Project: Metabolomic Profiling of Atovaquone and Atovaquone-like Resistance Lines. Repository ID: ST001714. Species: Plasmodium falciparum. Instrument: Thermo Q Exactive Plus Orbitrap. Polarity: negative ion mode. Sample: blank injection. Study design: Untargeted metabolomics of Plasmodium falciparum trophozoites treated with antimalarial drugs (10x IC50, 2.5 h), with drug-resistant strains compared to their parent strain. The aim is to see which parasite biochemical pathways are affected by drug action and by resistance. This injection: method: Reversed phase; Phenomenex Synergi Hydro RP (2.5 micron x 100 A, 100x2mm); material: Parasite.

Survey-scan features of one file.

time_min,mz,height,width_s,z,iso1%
3.51,199.038,1.4e5,8,1,8
3.51,189.009,1.1e5,7,-,-
3.52,191.006,7.1e4,8,-,-
3.74,146.046,1.0e5,14,-,-
3.87,336.119,7.3e4,8,1,15
3.95,140.995,6.3e4,28,-,-
4.11,193.108,5.9e4,8,-,-
4.21,140.995,6.4e4,18,-,-
4.22,220.996,8.5e4,192,-,-
4.31,89.024,1.9e5,217,-,-
4.32,88.048,3.7e5,225,-,-
4.43,140.995,6.6e4,123,-,-
4.51,92.047,1.8e5,12,-,-
4.52,323.029,9.5e4,15,-,-
4.52,309.994,9.2e4,12,-,-
4.52,205.028,8.3e4,14,-,-
4.52,235.017,7.5e4,13,-,-
4.52,194.999,6.8e4,14,-,-
4.53,241.026,4.2e5,15,-,-
4.53,136.037,3.1e5,12,-,-
4.53,119.017,2.2e5,12,-,-
4.53,317.012,2.0e5,13,-,-
4.53,319.052,1.2e5,9,-,-
4.53,119.030,8.9e4,11,-,-
4.53,136.044,8.3e4,11,-,-
4.53,276.958,8.2e4,11,-,-
4.53,335.018,7.9e4,8,-,-
4.53,159.022,7.9e4,14,-,-
4.53,295.030,6.9e4,12,-,-
4.53,236.966,6.2e4,12,-,-
4.54,235.009,4.2e5,15,1,2
4.54,250.981,1.1e5,46,-,-
4.55,256.999,1.2e5,13,-,-
4.69,220.996,7.8e4,3,-,-
5.31,203.973,1.4e5,335,-,-
5.47,305.023,2.2e5,160,-,-
5.51,245.034,1.2e5,141,-,-
5.51,345.997,8.1e4,156,1,12
5.51,260.976,6.1e4,92,-,-
5.52,381.009,1.6e5,86,-,-
